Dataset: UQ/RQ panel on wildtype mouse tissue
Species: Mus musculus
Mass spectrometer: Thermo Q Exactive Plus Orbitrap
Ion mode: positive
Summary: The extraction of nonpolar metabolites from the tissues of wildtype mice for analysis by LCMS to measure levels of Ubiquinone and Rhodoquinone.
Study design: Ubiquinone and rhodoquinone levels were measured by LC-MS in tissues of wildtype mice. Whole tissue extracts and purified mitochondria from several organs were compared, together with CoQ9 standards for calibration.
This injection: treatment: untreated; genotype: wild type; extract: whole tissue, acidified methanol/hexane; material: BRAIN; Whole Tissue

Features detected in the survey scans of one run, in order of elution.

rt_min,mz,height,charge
4.97,652.637,7.6e4,1
4.97,647.464,5.5e4,1
4.97,731.584,4.5e4,-
4.98,665.463,7.2e4,-
4.98,892.679,3.0e4,-
4.99,812.689,5.6e4,1
4.99,835.558,4.6e4,-
4.99,905.646,2.8e4,-
5.00,927.729,3.7e4,-
5.00,967.658,2.5e4,-
5.01,787.606,8.1e4,-
5.01,748.558,3.6e4,-
5.01,642.602,3.4e4,1
5.01,790.530,2.7e4,-
5.01,668.621,2.7e4,-
5.02,771.615,7.5e4,-
5.02,621.544,3.7e4,-
5.02,772.641,3.6e4,-
5.03,792.682,7.0e4,-
5.03,766.658,6.2e4,1
5.03,745.597,4.1e4,-
5.03,664.667,3.5e4,1
5.03,674.630,3.3e4,1
5.03,813.578,3.1e4,-
5.03,924.746,2.9e4,-
5.03,825.681,2.5e4,-
5.03,853.466,2.5e4,-
5.04,836.532,4.9e4,-
5.04,941.727,3.6e4,-
5.04,892.687,3.5e4,-
5.05,774.426,4.2e4,-
5.05,703.410,3.0e4,-
5.05,934.683,2.5e4,-
5.05,600.477,2.4e4,-
5.07,980.275,2.6e4,-
5.08,835.571,5.9e4,-
5.08,687.387,5.3e4,-
5.08,884.698,5.0e4,-
5.08,898.750,4.4e4,-
5.08,934.695,3.7e4,-
5.08,886.713,3.6e4,-
5.08,882.655,3.3e4,-
5.08,899.732,2.6e4,-
5.08,770.576,2.5e4,-
5.08,765.517,2.5e4,-
5.08,858.673,2.5e4,-
5.08,820.521,2.5e4,-
5.08,940.755,2.5e4,-
5.08,949.674,2.4e4,-
5.09,622.623,2.7e4,-
5.09,815.523,2.5e4,-
5.12,634.643,2.4e4,-
5.15,886.725,3.1e4,-
5.16,928.751,4.5e4,1
5.16,882.673,3.7e4,-
5.16,930.782,3.7e4,-
5.16,915.695,3.4e4,1
5.16,914.756,2.5e4,-
5.17,907.674,7.9e4,1
5.17,902.747,4.7e4,-
5.17,928.761,4.3e4,1
5.17,923.736,4.2e4,-
5.17,941.728,3.8e4,1
5.17,927.713,3.1e4,-
5.17,903.763,3.0e4,-
5.17,899.725,2.7e4,-
5.17,703.544,2.7e4,-
5.18,934.677,3.1e4,-
5.18,899.747,2.5e4,-
5.19,824.673,4.2e4,1
5.20,621.439,4.6e4,-
5.20,793.553,3.9e4,-
5.20,774.427,3.9e4,-
5.21,848.662,4.2e4,1
5.21,945.730,2.9e4,-
5.22,828.551,2.8e4,-
5.25,716.557,3.4e4,-
5.25,751.538,2.6e4,-
5.25,887.718,2.5e4,-
5.26,611.608,4.6e4,-
5.26,938.739,3.7e4,-
5.26,618.616,3.4e4,1
5.26,951.665,2.6e4,-
5.26,785.602,2.5e4,-
5.27,840.526,2.6e4,-
5.28,703.552,2.5e4,-
5.29,799.528,3.9e4,-
5.31,865.668,3.4e4,-
5.31,951.683,3.0e4,-
5.32,904.771,4.5e4,1
5.33,899.693,2.5e4,-
5.35,703.548,2.8e4,-
5.36,792.550,6.0e4,-
5.37,753.566,5.3e4,-
5.37,838.681,3.3e4,-
5.37,774.446,3.0e4,-
5.38,617.586,7.3e4,-
5.38,865.686,5.1e4,-
5.38,853.471,3.6e4,-
5.38,839.677,3.3e4,1
